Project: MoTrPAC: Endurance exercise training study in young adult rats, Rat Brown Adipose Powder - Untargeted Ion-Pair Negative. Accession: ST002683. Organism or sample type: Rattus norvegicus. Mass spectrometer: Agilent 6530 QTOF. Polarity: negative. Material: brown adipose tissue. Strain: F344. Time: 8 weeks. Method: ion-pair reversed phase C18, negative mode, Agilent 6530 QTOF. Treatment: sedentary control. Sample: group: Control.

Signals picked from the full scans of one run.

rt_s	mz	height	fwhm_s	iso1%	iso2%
110	375.135	4.0e4	7	19	5
110	319.077	2.8e4	7	19	9
110	124.008	2.3e4	14	-	-
110	230.047	1.6e4	8	-	-
111	226.083	2.7e4	10	12	-
111	306.033	1.5e4	9	12	8
115	141.017	1.5e4	21	-	-
122	217.003	2.6e4	18	9	-
124	135.031	5.2e4	13	7	-
124	293.052	2.2e4	8	14	-
124	234.975	1.8e4	22	-	-
124	250.972	1.5e4	11	13	43
132	383.123	2.6e4	9	24	-
133	180.067	1.2e5	9	11	2
133	448.196	1.5e4	7	-	-
134	333.143	4.0e4	8	16	-
134	480.203	2.0e4	9	-	-
136	304.103	1.9e4	14	17	-
138	325.042	2.4e4	8	13	-
138	151.026	1.4e5	16	7	-
140	212.091	2.2e4	25	12	-
141	365.168	2.0e4	12	15	-
142	377.123	2.1e4	11	24	44
142	530.199	1.7e4	11	30	-
143	130.088	1.5e5	8	8	-
143	448.196	6.3e4	7	23	44
143	130.944	2.4e4	17	17	-
144	374.157	3.1e5	9	17	3
144	243.062	2.3e5	12	12	2
144	283.164	1.7e5	9	15	2
144	430.224	8.4e4	9	20	5
144	436.241	6.4e4	9	20	4
144	583.300	4.8e4	9	31	6
144	601.272	4.3e4	8	31	40
144	589.318	3.3e4	8	25	6
144	736.377	2.3e4	8	37	10
144	289.184	2.2e4	9	-	-
144	754.349	2.2e4	7	37	49
144	380.177	2.0e4	10	14	-
144	561.171	1.8e4	10	31	50
144	132.924	1.6e4	14	-	-
145	359.150	3.1e4	12	19	-
145	558.163	1.8e4	8	35	-
146	512.227	2.1e4	12	29	-
147	396.139	3.4e4	12	16	-
147	117.929	2.1e4	17	-	-
148	116.929	1.9e5	16	-	-
148	288.077	2.1e4	29	15	-
148	99.926	1.9e4	16	-	-
148	441.154	1.5e4	15	26	-
149	487.132	2.3e4	8	21	-
150	325.066	1.8e4	7	-	-
151	359.003	2.1e4	8	17	109
151	370.080	1.5e4	12	15	-
159	217.003	3.0e4	27	9	-
159	234.976	2.1e4	28	10	-
192	980.016	3.3e5	4	22	5
192	1037.930	1.3e5	4	29	9
192	1051.945	2.2e4	4	30	-
218	267.074	2.3e4	7	16	-
226	315.081	4.3e4	15	-	-
227	146.046	8.9e4	15	8	2
227	245.971	2.9e4	11	19	6
227	215.961	1.5e4	10	20	-
228	183.971	3.0e4	10	18	4
228	331.047	2.5e4	12	13	4
235	267.074	2.1e4	7	12	-
236	116.929	3.7e4	21	-	-
244	217.003	1.6e4	20	-	-
260	115.921	2.5e4	7	-	-
260	436.052	2.4e4	8	18	7
260	231.955	1.8e4	7	19	-
260	287.050	1.8e4	11	15	-
261	132.030	2.4e4	8	7	-
261	317.979	1.7e4	10	30	-
261	132.923	1.6e4	7	-	-
267	167.021	7.3e4	9	7	-
268	335.049	2.6e4	7	12	-
269	183.016	2.7e4	9	6	-
273	365.136	1.5e4	8	21	-
281	116.929	2.5e4	52	-	-
283	164.072	4.7e4	7	11	-
283	351.133	3.5e4	6	19	-
283	442.083	3.4e4	7	38	7
283	337.026	1.7e4	9	29	-
283	499.999	1.7e4	8	-	-
299	605.036	3.1e4	12	31	11
299	569.103	2.1e4	11	18	9
300	547.122	1.5e5	10	21	5
300	487.100	1.3e5	10	17	4
300	975.208	4.0e4	8	35	10
300	428.027	3.5e4	10	15	-
311	425.081	7.1e4	8	23	11
319	445.054	1.9e5	8	14	-
319	891.114	2.1e4	6	33	15
319	291.989	1.5e4	52	-	-
324	333.059	6.8e4	6	13	3
328	135.030	3.4e4	7	-	-
334	547.085	1.4e5	4	16	4
334	372.964	3.8e4	4	19	-
334	569.066	2.2e4	5	16	-
334	843.112	2.1e4	4	24	-
334	599.996	1.5e4	4	25	-
335	273.039	2.2e5	6	9	2
338	435.959	3.9e4	12	16	6
340	173.010	2.2e5	10	8	-
340	142.999	1.0e5	10	7	-
340	347.026	8.3e4	10	15	5
340	112.988	2.4e4	11	7	-
341	99.009	2.5e4	10	7	-
341	189.004	2.4e4	6	8	-
342	129.020	3.4e4	11	8	-
342	365.037	2.0e4	9	13	-
343	175.025	1.6e5	6	7	2
345	417.948	2.5e4	13	19	-
345	440.106	1.9e4	7	20	5
345	134.047	1.7e4	6	-	-
352	209.032	4.2e4	8	7	5
352	59.015	1.7e4	6	-	-
352	310.204	1.5e4	5	24	-
353	191.021	9.2e4	9	8	2
354	500.127	2.5e4	4	22	-
354	87.010	2.2e4	9	5	-
354	401.058	1.8e4	7	17	-
355	245.045	1.5e5	5	7	2
355	554.150	3.7e4	4	-	-
355	147.031	3.7e4	8	7	-
355	308.100	3.7e4	6	14	2
355	491.095	2.7e4	4	-	-
356	980.017	2.3e5	4	23	4
356	1112.021	6.2e4	4	25	6
356	1130.031	5.6e4	4	-	-
356	1017.971	5.2e4	3	19	-
356	982.990	3.6e4	5	-	-
356	1051.945	3.3e4	4	-	-
356	1037.930	2.7e4	5	-	-
356	406.077	2.1e4	3	9	-
356	1023.978	1.8e4	3	-	-
357	298.025	4.8e4	6	9	7
357	639.766	3.2e4	4	6	6
357	541.790	1.9e4	4	-	-
358	194.948	1.4e5	4	-	-
358	96.971	1.1e5	5	-	-
358	176.937	6.8e4	4	-	-
358	292.925	5.6e4	5	-	-
358	78.961	3.6e4	5	-	-
358	390.902	2.9e4	4	-	-
358	488.879	1.9e4	4	-	-
360	314.906	2.7e4	9	-	-
360	412.883	2.2e4	8	-	-
360	624.802	1.8e4	8	-	-
360	526.825	1.7e4	9	-	-
361	955.972	3.6e4	21	20	32
363	136.892	2.4e4	19	-	-
368	134.895	6.5e4	19	-	-
375	639.011	1.8e4	8	15	6
376	801.064	4.4e4	7	21	7
376	779.082	3.4e4	5	21	8
376	541.034	2.6e4	8	14	6
376	356.999	1.7e4	8	13	-
377	519.053	3.0e5	6	15	5
377	259.023	9.6e4	8	8	2
377	1061.093	3.0e4	6	29	13
384	1010.027	1.5e4	10	25	-
388	307.035	1.8e4	11	17	-
389	201.038	2.1e4	7	6	-
391	287.052	2.0e5	5	12	-
391	111.020	1.5e5	5	5	1
391	399.066	5.3e4	6	14	-
391	575.111	3.3e4	6	22	-
391	386.979	2.6e4	7	25	-
391	369.055	1.5e4	6	14	-
395	289.034	2.5e4	7	9	-
398	283.068	3.3e4	6	14	-
399	96.970	2.6e4	8	-	-
399	89.025	2.4e4	22	-	-
399	407.173	2.1e4	5	29	23
399	361.072	1.9e4	6	18	-
399	315.097	1.7e4	6	15	14
400	203.083	1.2e5	5	15	12
400	300.041	1.1e5	20	14	-
400	321.075	3.7e4	6	15	42
400	429.155	2.6e4	5	27	24
400	285.088	2.3e4	5	16	-
400	116.929	1.8e4	7	-	-
400	345.119	1.7e4	6	-	-
400	489.188	1.6e4	5	34	-
400	375.130	1.6e4	5	25	-
404	431.036	7.3e4	6	12	5
404	625.031	2.1e4	6	16	10
404	462.977	1.6e4	7	13	-
404	558.998	1.5e4	6	13	-
405	365.002	9.2e4	7	7	3
406	343.021	9.5e5	5	7	3
406	171.007	4.7e5	6	4	1
406	537.016	1.3e5	6	10	4
406	709.029	7.7e4	5	15	6
406	78.960	6.5e4	7	-	-
406	472.063	5.5e4	5	14	6
406	515.034	3.6e4	5	-	-
406	903.025	3.5e4	6	23	8
406	731.011	2.3e4	6	19	-
406	897.008	1.9e4	5	22	10
406	1091.003	1.7e4	5	49	18
406	552.983	1.7e4	6	13	-
406	724.996	1.5e4	6	16	-
409	297.036	5.4e4	4	8	-
410	417.048	1.8e4	4	-	-
414	306.028	2.7e6	4	12	5
414	613.064	6.5e5	4	27	14
414	272.046	7.1e4	4	11	-
414	385.942	3.9e4	4	12	96
414	958.039	3.8e4	6	43	27
414	80.904	2.1e4	4	-	-
415	635.042	4.2e5	4	26	14
415	668.975	1.8e4	4	39	55
415	976.008	1.8e4	4	39	67
416	607.036	6.3e4	4	-	-
416	964.054	4.1e4	6	38	23
416	980.016	2.2e4	51	43	24
416	474.029	2.2e4	4	-	-
416	733.002	2.0e4	4	27	18
419	300.048	4.1e4	6	-	-
419	288.120	3.3e4	4	15	-
419	171.007	1.6e4	8	-	-
419	110.986	1.6e4	7	-	-
420	486.221	2.0e4	10	30	-
420	446.098	1.6e4	6	21	-
422	350.110	1.8e4	6	17	-
424	116.929	1.5e4	12	-	-
425	229.012	1.9e4	11	8	-
427	243.028	2.0e4	8	-	-
431	774.096	1.9e4	7	24	9
431	906.136	1.6e4	5	37	-
431	892.121	1.6e4	7	37	12
432	834.115	2.0e4	9	32	11
433	662.103	1.2e6	7	25	6
433	540.055	6.5e5	7	19	4
433	993.658	2.1e5	7	79	-
433	662.604	6.2e4	7	-	-
433	601.079	1.6e4	7	55	-
433	932.633	1.6e4	7	80	-
435	760.078	7.7e4	9	26	11
435	1004.648	2.8e4	9	80	-
435	725.097	2.2e4	11	28	8
435	762.028	2.0e4	9	42	14
435	612.070	1.6e4	9	49	-
436	744.105	4.8e4	10	30	8
436	684.084	4.1e4	10	24	-
436	562.036	2.2e4	10	20	5
436	644.039	1.5e4	10	22	-
440	146.967	2.9e4	12	-	-
440	985.152	2.4e4	6	36	11
440	1007.135	1.6e4	6	35	13
442	322.045	7.4e4	8	12	3
442	645.097	1.5e4	5	26	-
447	381.010	1.6e4	13	-	-
452	103.004	1.7e4	6	-	-
453	350.110	1.3e5	7	17	3
453	476.103	1.9e4	6	20	-
454	229.012	2.7e4	9	-	-
454	320.093	2.1e4	6	13	-
454	355.006	1.8e4	7	-	-
454	580.129	1.5e4	5	27	-
455	432.113	1.7e4	7	17	-
458	59.015	1.7e4	16	-	-
460	141.018	2.4e4	14	5	-
460	214.182	1.7e4	18	-	-
462	217.004	3.2e4	17	-	-
462	116.929	1.7e4	15	-	-
463	130.945	2.3e4	15	-	-
463	299.007	1.8e4	17	-	-
464	381.010	1.7e4	14	14	-
466	146.967	2.8e4	18	-	-
469	61.989	1.9e4	26	-	-
473	493.027	4.0e4	7	13	8
473	449.058	1.6e4	6	-	-
475	323.029	6.8e5	6	12	3
475	647.065	6.7e5	6	20	6
475	971.100	1.1e5	6	36	12
475	408.006	8.2e4	6	13	3
475	669.046	7.6e4	6	20	-
475	993.082	5.5e4	6	34	12
475	345.011	5.5e4	6	10	-
475	422.954	2.4e4	6	-	-
475	420.999	2.2e4	6	12	-
475	1015.063	2.2e4	6	38	-
475	405.031	2.0e4	6	-	-
481	671.029	6.7e4	5	23	7
481	686.039	1.8e4	7	26	7
482	695.039	2.1e5	6	27	7
482	1043.061	3.5e4	5	32	15
482	431.987	2.8e4	8	13	-
482	717.018	2.4e4	6	27	7
482	1065.042	1.9e4	5	36	16
483	347.016	4.2e5	6	13	3
483	362.026	1.9e5	7	13	3
483	710.048	1.9e5	6	25	6
483	1058.071	5.8e4	6	39	13
483	725.058	4.7e4	6	29	7
483	1073.080	3.5e4	5	38	13
483	1080.051	2.9e4	6	44	16
483	732.029	2.6e4	7	31	9
483	410.007	2.0e4	6	14	-
483	348.059	1.9e4	6	17	-
483	1095.060	1.6e4	7	53	19
497	146.966	1.6e4	22	-	-
501	61.989	2.8e4	14	-	-
512	1062.164	1.4e5	9	40	12
512	708.138	2.1e4	7	-	-
513	693.120	3.0e6	6	24	6
513	346.056	2.6e6	8	12	2
513	1040.184	1.1e6	6	40	12
513	715.101	1.1e5	10	27	7
513	565.167	1.1e5	5	23	5
513	409.051	8.7e4	11	16	4
513	428.059	7.2e4	10	15	-
514	445.981	8.2e4	8	24	7
514	218.103	2.8e4	6	12	-
514	444.029	1.7e4	10	16	-
515	431.034	9.1e4	13	16	4
515	1078.132	1.5e4	10	42	-
515	281.099	1.5e4	7	16	-
516	1084.145	2.7e4	10	42	13
517	800.078	1.6e4	9	28	6
519	309.113	8.5e4	6	12	6
522	982.993	4.5e5	4	21	4
522	980.017	2.0e5	4	22	6
536	146.966	1.7e4	23	-	-
539	328.045	2.1e4	5	14	6
541	958.208	2.0e4	11	46	21
541	655.109	1.6e4	5	29	-
541	649.094	1.5e4	12	31	20
542	633.127	1.4e5	11	25	14
544	611.146	3.2e6	8	24	13
545	250.039	2.9e4	6	8	7
548	554.123	5.2e4	6	29	13
550	257.028	2.9e4	5	-	-
550	117.019	1.6e4	6	-	-
552	822.179	3.0e4	5	33	-
554	843.136	2.0e5	5	22	7
554	1054.172	1.2e5	5	28	-
554	96.970	1.7e4	7	-	-
554	840.170	1.6e4	7	26	8
555	632.101	2.5e5	6	17	5
555	421.065	2.3e5	6	11	3
555	629.135	1.2e5	7	24	6
555	210.029	6.7e4	6	6	-
555	865.118	6.4e4	6	22	7
555	78.960	5.8e4	7	-	-
555	1076.154	5.7e4	6	28	9
555	654.082	4.5e4	7	17	5
555	289.995	4.3e4	6	-	-
555	501.031	4.2e4	6	12	4
556	443.047	2.3e4	8	14	-
556	399.046	1.9e4	6	16	-
556	1098.136	1.6e4	6	31	13
558	1035.212	1.7e4	4	41	-
559	613.141	3.1e5	4	23	6
559	824.177	2.0e4	5	30	-
559	846.157	1.7e4	4	-	-
559	61.989	1.6e4	6	-	-
560	604.070	1.3e5	5	21	-
560	798.065	1.9e4	4	24	-
560	815.105	1.6e4	4	27	10
561	587.030	4.8e4	6	20	7
561	1170.124	2.0e4	5	40	-
561	622.069	1.8e4	5	19	-
562	565.049	8.7e5	7	17	5
562	1131.102	8.6e4	5	36	14
562	1153.083	1.9e4	4	38	14
564	1172.130	2.5e5	6	37	14
564	1194.111	3.2e4	7	38	15
565	606.075	2.1e6	7	21	5
566	281.028	3.1e4	6	11	-
568	628.057	7.8e4	9	20	7
569	535.037	4.1e4	6	19	6
569	713.034	1.6e4	7	23	-
573	588.076	1.6e5	6	19	6
573	673.053	1.6e4	6	18	-
574	146.966	1.6e4	11	-	-
575	467.091	2.4e4	6	28	18
576	618.086	3.3e4	6	20	8
579	1139.118	6.3e4	5	34	13
579	643.042	5.7e4	5	18	7
579	1161.099	2.1e4	5	38	18
579	665.024	1.6e4	6	24	-
580	558.065	1.0e6	6	19	5
580	1117.135	9.8e4	5	40	14
580	382.100	4.9e4	6	19	4
580	580.046	4.4e4	6	19	6
580	665.067	3.6e4	6	25	10
581	590.091	2.1e4	9	23	-
581	788.068	1.6e4	5	29	-
582	1001.088	5.7e4	5	32	10
582	1023.070	2.3e4	6	36	15
583	442.018	1.8e5	7	14	3
583	160.044	7.6e4	4	12	5
583	885.041	2.8e4	5	29	9
583	115.004	1.6e4	5	-	-
